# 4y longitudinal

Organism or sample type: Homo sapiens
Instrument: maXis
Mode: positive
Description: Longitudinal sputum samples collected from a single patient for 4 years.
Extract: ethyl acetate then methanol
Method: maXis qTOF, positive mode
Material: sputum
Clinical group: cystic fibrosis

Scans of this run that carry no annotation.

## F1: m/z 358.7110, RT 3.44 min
Mass  rel_int
173.1276  100
120.0831  86
254.1630  66
129.1004  59
320.9101  45
300.9033  41
250.1192  39
336.2245  39
351.1292  39
266.1270  37
274.8959  35
222.1099  35
236.1559  35
237.1142  35
313.1055  35
320.8510  35
229.1198  34
207.0831  34
226.1561  34
265.1151  34
269.1158  34
162.0900  33

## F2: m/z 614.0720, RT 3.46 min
Mass  rel_int
157.1004  100
384.2347  75
113.0733  59
120.0856  51
387.1915  45
244.1840  44
538.2877  41
442.0993  40
193.0883  40
315.1549  40
185.1652  39
578.9358  39
470.2266  39
501.2926  38
428.9213  37
555.2967  37
556.1881  37
609.3446  37
488.6766  37
489.8035  37
102.0567  36
583.5275  36

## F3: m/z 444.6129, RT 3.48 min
Mass  rel_int
173.1287  100
215.1423  36
132.1035  31
129.1027  26
201.1238  23
421.2744  18
120.0807  17
229.1544  16
314.2123  15
262.9258  14
197.1260  13
288.1404  13
245.1856  13
407.2698  13
420.5051  13
297.1432  13
143.1192  12
387.2279  12
393.1246  12
187.1066  12
395.2404  12
425.1623  12

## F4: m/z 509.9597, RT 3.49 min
Mass  rel_int
186.1205  100
244.0912  85
120.0838  76
229.1503  74
487.2346  64
251.1233  63
129.1037  62
295.1704  54
367.1842  52
294.1524  49
157.1394  48
229.1224  48
416.2877  45
357.2643  43
251.1463  43
322.6517  43
428.1962  42
446.1508  41
463.2655  40
166.0874  40
359.7288  40
334.1367  37

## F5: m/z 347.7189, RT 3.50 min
Mass  rel_int
251.1522  100
223.1595  65
120.0807  55
110.0703  51
136.0753  45
121.0852  39
132.1026  35
252.1579  31
176.1116  30
299.9044  29
344.1828  23
327.9303  23
111.0760  22
215.9044  20
268.1772  20
258.2065  19
290.8960  18
268.0656  18
178.1386  17
233.1426  17
260.1064  17
283.0765  17

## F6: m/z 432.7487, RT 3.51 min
Mass  rel_int
129.1023  100
242.1873  37
294.9053  33
157.0633  28
175.0731  28
186.1332  25
203.0668  23
136.0774  21
291.1020  21
367.1965  20
167.0892  20
228.1748  20
356.9296  20
276.8893  19
353.1683  19
227.1440  19
372.1702  19
171.0744  18
226.1182  18
263.1375  18
299.1776  18
278.1392  18

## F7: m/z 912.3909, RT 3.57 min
Mass  rel_int
415.2619  100
763.8060  63
702.5797  57
451.7667  55
565.6622  55
351.7068  55
844.4268  54
266.1530  53
782.5768  52
904.1650  50
507.2440  49
794.4467  49
885.0099  48
817.3845  47
674.8734  46
838.8735  46
864.4033  46
848.3466  45
909.4603  45
512.2225  45
843.2590  45
822.9188  44

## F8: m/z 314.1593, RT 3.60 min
Mass  rel_int
270.9079  100
296.9116  94
236.7999  90
247.0880  90
305.9174  86
232.9312  83
242.1265  80
231.1184  74
289.1240  73
230.7887  72
260.1482  72
264.9077  72
260.9230  71
241.1303  70
266.1725  70
107.0853  68
246.7533  68
120.0846  67
223.0898  67
261.8909  67
170.1282  66
220.1005  65

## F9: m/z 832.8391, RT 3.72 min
Mass  rel_int
229.1573  100
230.1585  17
583.3159  11
644.0103  10
328.2244  10
109.0299  9
682.5261  9
625.0872  8
639.2072  8
830.7531  8
581.6637  8
694.8518  8
145.0495  7
329.2363  7
656.1444  7
531.2600  7
644.3301  7
749.3488  7
360.1290  7
758.8419  7
748.2433  7
674.8423  6

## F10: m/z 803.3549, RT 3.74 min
Mass  rel_int
229.1564  100
230.1589  31
803.3627  26
583.3123  18
797.3582  15
585.2451  14
696.2952  12
407.2096  12
539.9235  12
782.5211  12
112.0387  11
209.0985  11
471.7339  11
606.2976  11
720.2613  11
788.9254  11
731.7045  11
800.8815  11
801.3690  11
522.7849  10
708.7864  10
158.1038  10

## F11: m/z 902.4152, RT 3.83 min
Mass  rel_int
413.1912  100
498.2000  96
244.1284  76
278.1259  64
808.8719  58
859.6703  53
242.1636  51
441.1934  46
843.3919  45
896.7537  45
472.1750  44
465.2037  43
777.6796  42
859.0402  41
899.6823  40
193.0938  39
472.6854  39
815.3886  39
898.4803  38
300.1491  38
561.3017  38
670.3262  38

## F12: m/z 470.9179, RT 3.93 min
Mass  rel_int
225.0984  100
247.1662  62
341.6802  47
420.6888  45
207.1280  44
431.6775  42
216.1472  41
403.2566  39
428.8471  39
425.2110  39
165.1014  38
167.0815  38
183.1154  38
305.0061  38
133.0575  37
401.2874  37
360.3707  36
446.8575  36
155.0816  35
332.6722  35
388.4233  35
269.2007  35
